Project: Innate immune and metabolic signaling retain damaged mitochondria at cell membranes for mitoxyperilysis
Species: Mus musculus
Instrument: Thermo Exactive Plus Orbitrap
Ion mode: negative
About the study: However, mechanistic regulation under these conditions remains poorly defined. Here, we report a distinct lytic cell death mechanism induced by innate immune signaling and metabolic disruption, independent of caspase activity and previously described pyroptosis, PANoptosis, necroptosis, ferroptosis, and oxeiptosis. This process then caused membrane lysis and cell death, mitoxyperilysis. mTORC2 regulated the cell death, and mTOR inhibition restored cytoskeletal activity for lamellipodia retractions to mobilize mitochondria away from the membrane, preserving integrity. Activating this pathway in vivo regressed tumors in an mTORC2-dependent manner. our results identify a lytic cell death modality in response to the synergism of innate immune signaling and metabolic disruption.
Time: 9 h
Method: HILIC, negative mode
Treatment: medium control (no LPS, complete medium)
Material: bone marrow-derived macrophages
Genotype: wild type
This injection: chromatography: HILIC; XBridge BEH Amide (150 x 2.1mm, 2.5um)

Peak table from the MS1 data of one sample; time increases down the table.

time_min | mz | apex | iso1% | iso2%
10.07 | 340.0805 | 5.3e4 | - | -
10.07 | 473.2177 | 4.1e4 | - | -
10.07 | 242.1033 | 4.0e4 | - | -
10.07 | 223.7984 | 3.8e4 | - | -
10.11 | 390.1704 | 1.5e5 | 18 | -
10.11 | 138.8900 | 6.3e4 | - | -
10.11 | 307.0774 | 3.9e4 | - | -
10.15 | 89.0243 | 9.5e5 | - | -
10.15 | 528.2724 | 1.4e5 | - | -
10.15 | 740.5583 | 1.4e5 | - | -
10.15 | 506.2882 | 1.3e5 | - | -
10.15 | 314.1033 | 8.2e4 | - | -
10.15 | 350.0800 | 4.9e4 | - | -
10.15 | 241.2171 | 4.0e4 | - | -
10.19 | 357.0715 | 1.0e6 | 9 | 34
10.19 | 424.1546 | 4.8e5 | 21 | -
10.19 | 460.1312 | 1.5e5 | 19 | 36
10.19 | 384.0903 | 9.3e4 | - | -
10.19 | 819.6180 | 7.4e4 | - | -
10.23 | 343.0888 | 2.1e5 | 20 | 38
10.23 | 164.8395 | 9.8e4 | - | -
10.23 | 215.9992 | 6.6e4 | - | -
10.23 | 199.1339 | 3.7e4 | - | -
10.23 | 154.0370 | 3.6e4 | - | -
10.27 | 765.5722 | 3.2e5 | 42 | 30
10.27 | 171.1391 | 9.5e4 | - | -
10.27 | 480.2728 | 7.9e4 | - | -
10.27 | 789.6155 | 6.7e4 | - | -
10.27 | 289.1226 | 4.8e4 | - | -
10.27 | 763.5561 | 4.4e4 | - | -
10.27 | 113.0608 | 3.7e4 | - | -
10.31 | 61.0176 | 8.6e5 | - | -
10.31 | 202.0543 | 2.3e5 | - | -
10.31 | 795.4987 | 2.3e5 | 37 | 74
10.31 | 87.0450 | 1.7e5 | - | -
10.31 | 151.0612 | 1.6e5 | - | -
10.31 | 751.5564 | 1.4e5 | - | -
10.31 | 463.2194 | 1.0e5 | - | -
10.31 | 274.0074 | 6.9e4 | - | -
10.31 | 445.2126 | 4.5e4 | - | -
10.31 | 478.2934 | 4.2e4 | - | -
10.31 | 499.1961 | 4.2e4 | - | -
10.35 | 687.5439 | 8.9e5 | 44 | 10
10.35 | 735.5235 | 3.8e5 | 38 | -
10.35 | 238.0309 | 2.7e5 | - | -
10.35 | 206.0822 | 1.2e5 | - | -
10.35 | 175.0975 | 9.5e4 | - | -
10.35 | 410.1520 | 9.2e4 | - | -
10.35 | 374.1754 | 8.9e4 | - | -
10.35 | 759.5693 | 8.5e4 | - | -
10.35 | 199.0975 | 6.6e4 | - | -
10.35 | 324.2001 | 5.7e4 | - | -
10.35 | 764.5605 | 5.4e4 | - | -
10.35 | 378.1162 | 5.4e4 | - | -
10.35 | 348.1565 | 4.9e4 | - | -
10.40 | 236.0928 | 9.9e5 | 11 | -
10.40 | 723.5235 | 5.2e5 | 39 | 29
10.40 | 424.1039 | 2.9e5 | 13 | 14
10.40 | 747.5675 | 1.3e5 | 47 | -
10.40 | 460.0804 | 1.0e5 | - | -
10.40 | 199.1703 | 5.1e4 | - | -
10.44 | 448.3067 | 7.3e5 | 24 | -
10.44 | 261.0912 | 2.6e5 | - | -
10.44 | 733.5524 | 2.2e5 | 44 | -
10.44 | 484.2832 | 8.7e4 | - | -
10.44 | 240.0279 | 8.3e4 | - | -
10.44 | 659.5132 | 8.2e4 | 53 | -
10.44 | 213.0171 | 7.5e4 | - | -
10.44 | 347.1347 | 7.5e4 | - | -
10.44 | 122.0611 | 6.5e4 | - | -
10.44 | 276.0046 | 5.0e4 | - | -
10.48 | 204.0432 | 6.2e5 | 7 | 29
10.48 | 251.0923 | 2.6e5 | - | -
10.48 | 172.0979 | 1.2e5 | - | -
10.48 | 171.1027 | 1.1e5 | - | -
10.48 | 449.2488 | 5.6e4 | - | -
10.48 | 314.1719 | 5.3e4 | - | -
10.48 | 190.9654 | 3.9e4 | - | -
10.52 | 372.2140 | 4.2e4 | - | -
10.56 | 219.0873 | 3.1e5 | - | -
10.56 | 406.1983 | 2.9e5 | 18 | -
10.56 | 138.0560 | 2.8e5 | - | -
10.56 | 492.3456 | 2.6e5 | 28 | -
10.56 | 227.0672 | 1.3e5 | - | -
10.56 | 542.3374 | 4.5e4 | - | -
10.60 | 442.1750 | 1.7e5 | - | -
10.60 | 449.2041 | 1.3e5 | 26 | -
10.60 | 896.5923 | 1.3e5 | 84 | 51
10.60 | 208.9345 | 9.0e4 | - | -
10.60 | 832.5160 | 8.6e4 | - | -
10.60 | 235.0214 | 5.6e4 | - | -
10.60 | 444.1721 | 5.5e4 | - | -
10.60 | 820.5162 | 3.8e4 | - | -
10.64 | 810.5321 | 9.7e5 | 49 | -
10.64 | 249.0628 | 8.6e5 | 9 | -
10.64 | 166.0180 | 3.6e5 | - | -
10.64 | 847.6511 | 2.4e5 | 49 | 28
10.64 | 895.5743 | 1.9e5 | - | -
10.64 | 806.5009 | 1.6e5 | - | -
10.64 | 838.5639 | 1.1e5 | 61 | -
10.64 | 440.1826 | 9.8e4 | - | -
10.64 | 893.5584 | 9.4e4 | - | -
10.64 | 819.6178 | 9.2e4 | 47 | -
10.64 | 463.2647 | 7.2e4 | 40 | -
10.64 | 329.1903 | 5.8e4 | - | -
10.64 | 871.6954 | 3.9e4 | - | -
10.64 | 210.9315 | 3.7e4 | - | -
10.68 | 869.5593 | 4.0e5 | 46 | -
10.68 | 871.5750 | 2.1e5 | 59 | -
10.68 | 867.5433 | 1.9e5 | 52 | -
10.68 | 74.0244 | 1.8e5 | - | -
10.68 | 228.0432 | 1.4e5 | - | -
10.68 | 782.5011 | 1.2e5 | 57 | -
10.68 | 227.2016 | 6.3e4 | - | -
10.68 | 897.5550 | 6.3e4 | - | -
10.68 | 93.0345 | 6.2e4 | - | -
10.68 | 821.6337 | 5.9e4 | 73 | -
10.68 | 140.0102 | 4.3e4 | - | -
10.68 | 213.0768 | 4.1e4 | - | -
10.68 | 822.5321 | 4.0e4 | - | -
10.68 | 298.0698 | 4.0e4 | - | -
10.72 | 812.5480 | 8.6e5 | 47 | -
10.72 | 784.5169 | 2.8e5 | 52 | -
10.72 | 293.1141 | 2.3e5 | - | -
10.72 | 514.3064 | 1.7e5 | - | -
10.72 | 843.5436 | 1.2e5 | 60 | -
10.72 | 129.0921 | 9.8e4 | - | -
10.72 | 516.3035 | 7.0e4 | - | -
10.72 | 245.0929 | 5.9e4 | - | -
10.72 | 230.0403 | 5.3e4 | - | -
10.72 | 462.2574 | 4.4e4 | - | -
10.77 | 871.5384 | 2.9e5 | 54 | -
10.77 | 252.0876 | 2.6e5 | - | -
10.77 | 881.5220 | 2.4e5 | 54 | -
10.77 | 599.3205 | 1.1e5 | - | -
10.77 | 772.5170 | 8.9e4 | - | -
10.77 | 845.5598 | 6.8e4 | - | -
10.81 | 761.5849 | 1.2e6 | 40 | 10
10.81 | 758.5014 | 6.3e5 | 41 | -
10.81 | 158.0823 | 6.1e5 | 6 | -
10.81 | 687.5441 | 3.5e5 | 40 | -
10.81 | 873.5540 | 2.8e5 | 55 | -
10.81 | 450.2988 | 2.7e5 | 29 | -
10.81 | 233.1545 | 2.0e5 | 18 | -
10.81 | 855.5075 | 1.3e5 | - | -
10.81 | 795.4990 | 9.8e4 | - | -
10.81 | 735.5233 | 9.2e4 | - | -
10.81 | 185.1546 | 5.4e4 | - | -
10.81 | 205.1597 | 4.4e4 | - | -
10.85 | 176.0387 | 1.2e6 | 5 | 5
10.85 | 774.5325 | 4.9e5 | 40 | 11
10.85 | 134.8661 | 4.1e5 | - | -
10.85 | 709.5081 | 3.3e5 | - | -
10.85 | 341.1969 | 3.0e5 | 19 | -
10.85 | 847.5749 | 2.9e5 | 46 | 20
10.85 | 597.3046 | 2.3e5 | 40 | -
10.85 | 220.0648 | 2.3e5 | - | -
10.85 | 746.4996 | 2.2e5 | 39 | -
10.85 | 500.2776 | 1.9e5 | - | -
10.85 | 524.2777 | 1.7e5 | - | -
10.85 | 723.5232 | 1.6e5 | 34 | -
10.85 | 814.5639 | 1.3e5 | 57 | -
10.85 | 98.0611 | 1.3e5 | - | -
10.85 | 147.0663 | 1.1e5 | - | -
10.85 | 211.0611 | 8.8e4 | - | -
10.85 | 800.5479 | 8.7e4 | - | -
10.85 | 91.6329 | 8.2e4 | - | -
10.85 | 214.0277 | 6.3e4 | - | -
10.85 | 845.5236 | 6.1e4 | - | -
10.85 | 216.1240 | 4.9e4 | - | -
10.85 | 502.2937 | 4.8e4 | - | -
10.85 | 336.0857 | 4.7e4 | - | -
10.85 | 243.1235 | 4.4e4 | - | -
10.85 | 294.1789 | 4.1e4 | - | -
10.85 | 730.4684 | 4.0e4 | - | -
10.85 | 178.0180 | 3.9e4 | - | -
10.89 | 732.4841 | 1.2e6 | 45 | -
10.89 | 582.3780 | 7.3e5 | 30 | -
10.89 | 847.5391 | 3.5e5 | 42 | -
10.89 | 875.5699 | 2.8e5 | 50 | -
10.89 | 508.3401 | 2.0e5 | - | -
10.89 | 143.1077 | 1.3e5 | - | -
10.89 | 494.2415 | 1.3e5 | - | -
10.89 | 819.5415 | 1.0e5 | - | -
10.89 | 831.5056 | 7.6e4 | - | -
10.89 | 350.1180 | 5.0e4 | - | -
10.89 | 213.1859 | 4.6e4 | - | -
10.89 | 159.9393 | 4.5e4 | - | -
10.89 | 91.6323 | 4.0e4 | - | -
10.93 | 821.5577 | 2.7e5 | 44 | -
10.93 | 580.3623 | 2.5e5 | 30 | -
10.93 | 75.0084 | 2.2e5 | - | -
10.93 | 449.1733 | 2.1e5 | - | -
10.93 | 275.1035 | 1.6e5 | - | -
10.93 | 229.1344 | 1.1e5 | - | -
10.93 | 291.1018 | 9.8e4 | - | -
10.93 | 375.2304 | 7.1e4 | - | -
10.93 | 344.1826 | 6.0e4 | - | -
10.93 | 127.0764 | 4.9e4 | - | -
10.93 | 301.0514 | 4.3e4 | - | -
10.93 | 720.4846 | 4.1e4 | - | -
10.97 | 544.3167 | 2.8e5 | - | -
10.97 | 849.5545 | 2.5e5 | 61 | 13
10.97 | 734.5009 | 2.2e5 | 44 | -
10.97 | 398.2661 | 1.7e5 | - | -
10.97 | 706.4690 | 1.6e5 | 40 | -
10.97 | 571.2892 | 1.5e5 | 28 | -
10.97 | 422.2676 | 1.2e5 | - | -
10.97 | 434.2677 | 1.1e5 | - | -
10.97 | 506.3241 | 1.1e5 | - | -
10.97 | 177.0227 | 7.6e4 | - | -
10.97 | 356.0907 | 4.3e4 | - | -
10.97 | 213.1496 | 3.8e4 | - | -
11.01 | 158.9391 | 3.0e5 | - | -
11.01 | 821.5219 | 1.5e5 | 54 | 18
11.01 | 805.4904 | 1.3e5 | - | -
11.01 | 185.1118 | 1.2e5 | - | -
11.01 | 476.2779 | 7.9e4 | - | -
11.01 | 554.3028 | 7.2e4 | - | -
11.01 | 231.0773 | 4.7e4 | - | -
11.01 | 494.3250 | 4.7e4 | - | -
11.01 | 275.0355 | 4.4e4 | - | -
11.01 | 152.0023 | 3.9e4 | - | -
11.05 | 807.5060 | 8.3e5 | 43 | -
11.05 | 542.3374 | 5.1e5 | 30 | 30
11.05 | 134.0612 | 4.8e5 | - | -
11.05 | 309.0914 | 4.2e5 | 14 | -
11.05 | 588.2609 | 2.4e5 | - | -
11.05 | 408.2520 | 1.6e5 | - | -
11.05 | 194.0459 | 1.2e5 | - | -
11.05 | 492.3454 | 1.0e5 | - | -
11.05 | 259.1296 | 9.9e4 | - | -
11.05 | 235.0216 | 8.5e4 | - | -
11.05 | 289.0868 | 8.4e4 | - | -
11.05 | 124.9914 | 7.6e4 | - | -
11.05 | 293.0545 | 7.4e4 | - | -
11.05 | 802.5636 | 6.8e4 | - | -
11.05 | 185.1182 | 6.0e4 | - | -
11.05 | 437.2675 | 4.5e4 | - | -
11.05 | 161.0820 | 4.4e4 | - | -
11.09 | 243.1348 | 8.7e5 | 10 | -
11.09 | 528.2856 | 6.6e5 | 22 | 28
11.09 | 360.1598 | 4.5e5 | - | -
11.09 | 396.1366 | 2.6e5 | - | -
11.09 | 166.8350 | 2.3e5 | - | -
11.09 | 538.2673 | 1.8e5 | - | -
11.09 | 404.1860 | 1.8e5 | - | -
11.09 | 450.2624 | 1.5e5 | 23 | -
11.09 | 112.0153 | 1.3e5 | - | -
11.09 | 135.0452 | 1.1e5 | - | -
11.09 | 896.5915 | 1.1e5 | - | -
11.09 | 163.0402 | 1.0e5 | - | -
11.09 | 115.0764 | 8.6e4 | - | -
11.09 | 552.3296 | 7.9e4 | - | -
11.09 | 409.2360 | 7.2e4 | - | -
11.09 | 218.0822 | 6.2e4 | - | -
11.09 | 816.5796 | 6.0e4 | 52 | -
11.09 | 215.0925 | 5.4e4 | - | -
11.09 | 245.1029 | 5.2e4 | - | -
11.09 | 206.0492 | 4.7e4 | - | -
11.09 | 137.9866 | 4.3e4 | - | -
11.09 | 395.2567 | 4.1e4 | - | -
11.09 | 345.0681 | 4.0e4 | - | -
11.09 | 297.2433 | 4.0e4 | - | -
11.09 | 160.0405 | 3.7e4 | - | -
11.13 | 466.2936 | 3.6e5 | - | -
11.13 | 438.1703 | 3.3e5 | 16 | -
11.13 | 466.3299 | 2.3e5 | - | -
11.13 | 516.2858 | 2.3e5 | - | -
11.13 | 194.9058 | 2.2e5 | - | -
11.13 | 392.1826 | 1.7e5 | - | -
11.13 | 540.3663 | 1.5e5 | - | -
11.13 | 398.1332 | 9.9e4 | - | -
11.13 | 184.0979 | 8.4e4 | - | -
11.13 | 222.0771 | 6.6e4 | - | -
11.13 | 277.1191 | 6.5e4 | - | -
11.13 | 419.2567 | 6.4e4 | - | -
11.13 | 474.1466 | 6.2e4 | - | -
11.13 | 763.5368 | 5.2e4 | - | -
11.13 | 201.0550 | 3.6e4 | - | -
11.18 | 188.0929 | 9.0e5 | 6 | -
11.18 | 430.1207 | 1.3e5 | - | -
11.18 | 394.1442 | 1.2e5 | - | -
11.18 | 353.1176 | 7.8e4 | - | -
11.18 | 514.3063 | 6.2e4 | - | -
11.18 | 210.0440 | 3.8e4 | - | -
11.22 | 464.3145 | 1.1e6 | 23 | -
11.22 | 465.1811 | 1.3e5 | - | -
11.22 | 501.1574 | 1.0e5 | - | -
11.22 | 261.0548 | 4.6e4 | - | -
11.26 | 502.2702 | 7.7e5 | 21 | 29
11.26 | 220.0648 | 2.8e5 | - | -
11.26 | 431.1971 | 7.1e4 | - | -
11.26 | 251.0784 | 4.6e4 | - | -
11.30 | 438.2989 | 1.6e5 | - | -
11.30 | 568.2685 | 1.2e5 | - | -
11.30 | 450.2989 | 1.1e5 | - | -
11.30 | 508.3398 | 6.0e4 | - | -
11.30 | 657.3569 | 5.4e4 | - | -
11.34 | 556.3181 | 7.1e5 | 27 | 29
11.34 | 623.3222 | 2.8e5 | 39 | -
11.34 | 538.3138 | 4.1e4 | - | -
11.38 | 522.2831 | 5.9e5 | 26 | -
11.38 | 281.0890 | 2.6e5 | - | -
11.38 | 643.2901 | 2.4e5 | - | -
11.38 | 645.3063 | 1.5e5 | - | -
11.38 | 484.2833 | 7.0e4 | - | -
11.38 | 609.3064 | 5.9e4 | - | -
11.38 | 314.1033 | 5.8e4 | - | -
11.38 | 487.1419 | 4.5e4 | - | -
11.42 | 448.3067 | 5.9e5 | 23 | -
11.42 | 241.1193 | 5.7e5 | 9 | -
11.42 | 148.0438 | 3.7e5 | - | -
11.42 | 142.0510 | 2.9e5 | - | -
11.42 | 542.3373 | 1.7e5 | - | -
11.42 | 424.2468 | 7.6e4 | - | -
11.42 | 226.0310 | 5.8e4 | - | -
11.42 | 208.0614 | 5.6e4 | - | -
11.42 | 357.0617 | 3.8e4 | - | -
11.47 | 238.0754 | 6.3e5 | 7 | -
11.47 | 333.1109 | 4.2e5 | - | -
11.47 | 473.2177 | 3.8e5 | - | -
11.47 | 465.1683 | 3.3e5 | - | -
11.47 | 190.0372 | 3.1e5 | - | -
11.47 | 554.3469 | 2.7e5 | - | -
11.47 | 110.9757 | 2.0e5 | - | -
11.47 | 80.9166 | 1.7e5 | - | -
11.47 | 333.0913 | 1.7e5 | - | -
11.47 | 509.2879 | 1.2e5 | - | -
11.47 | 149.0608 | 1.1e5 | - | -
11.47 | 163.8402 | 1.0e5 | - | -
11.47 | 165.0557 | 9.7e4 | - | -
11.47 | 119.9470 | 5.6e4 | - | -
11.47 | 279.0806 | 4.7e4 | - | -
11.47 | 520.2678 | 4.5e4 | - | -
11.51 | 595.2890 | 2.9e5 | 32 | -
11.51 | 528.2854 | 1.8e5 | 24 | -
11.51 | 334.2517 | 1.2e5 | - | -
11.51 | 433.1065 | 9.6e4 | - | -
11.51 | 408.2519 | 4.6e4 | - | -
11.55 | 478.2936 | 8.3e5 | 22 | -
11.55 | 392.1826 | 4.6e5 | 19 | -
11.55 | 516.3220 | 3.0e5 | - | -
11.55 | 276.9777 | 1.3e5 | - | -
11.55 | 428.1593 | 1.1e5 | - | -
11.55 | 494.2520 | 1.1e5 | 22 | -
11.55 | 200.0387 | 6.1e4 | - | -
11.55 | 278.9747 | 5.7e4 | - | -
11.55 | 205.0716 | 4.6e4 | - | -
11.55 | 593.2732 | 4.2e4 | - | -
11.55 | 332.9157 | 3.7e4 | - | -
11.55 | 583.2892 | 3.6e4 | - | -
11.59 | 836.3915 | 5.0e4 | - | -
11.59 | 466.3298 | 4.9e4 | - | -
11.63 | 502.2701 | 3.1e5 | - | -
11.63 | 325.1291 | 1.4e5 | - | -
11.63 | 625.3373 | 1.3e5 | 32 | -
11.63 | 258.9207 | 7.2e4 | - | -
11.63 | 238.0487 | 4.5e4 | - | -
11.67 | 569.2734 | 2.1e5 | 29 | -
11.67 | 257.0432 | 1.1e5 | - | -
11.67 | 317.0657 | 9.0e4 | - | -
11.67 | 330.9187 | 8.3e4 | - | -
11.67 | 312.9080 | 7.4e4 | - | -
11.67 | 510.2832 | 5.7e4 | - | -
11.67 | 170.0239 | 5.6e4 | - | -
11.67 | 276.9314 | 4.9e4 | - | -
11.67 | 348.1563 | 4.1e4 | - | -
11.67 | 222.9906 | 3.7e4 | - | -
11.71 | 415.1501 | 7.8e5 | 17 | 36
11.71 | 208.9345 | 4.4e5 | - | -
11.71 | 265.0575 | 2.5e5 | - | -
11.71 | 176.0023 | 1.6e5 | - | -
11.71 | 210.9315 | 1.4e5 | - | -
11.71 | 611.3216 | 1.0e5 | 35 | -
11.71 | 232.9246 | 9.7e4 | - | -
11.71 | 250.9813 | 9.7e4 | - | -
11.71 | 286.9117 | 8.7e4 | - | -
11.71 | 155.8657 | 7.7e4 | - | -
11.71 | 336.2674 | 5.9e4 | - | -
11.71 | 172.9579 | 5.4e4 | - | -
11.71 | 252.9414 | 5.4e4 | - | -
11.71 | 351.1019 | 5.3e4 | - | -
11.71 | 252.9784 | 5.0e4 | - | -
11.71 | 488.1449 | 4.5e4 | - | -
11.71 | 288.9087 | 4.2e4 | - | -
11.71 | 613.3378 | 3.9e4 | - | -
11.71 | 275.9813 | 3.7e4 | - | -
11.75 | 496.2675 | 3.3e5 | 27 | -
11.75 | 262.1132 | 2.4e5 | - | -
11.75 | 198.9543 | 2.0e5 | - | -
11.75 | 264.1102 | 1.7e5 | - | -
11.75 | 371.1046 | 1.3e5 | - | -
11.75 | 333.0590 | 1.2e5 | - | -
11.75 | 153.8686 | 1.1e5 | - | -
11.75 | 157.0870 | 8.5e4 | - | -
11.75 | 510.3193 | 4.5e4 | - | -
11.75 | 130.9962 | 4.0e4 | - | -
11.75 | 209.9341 | 3.8e4 | - | -
11.75 | 469.1412 | 3.7e4 | - | -
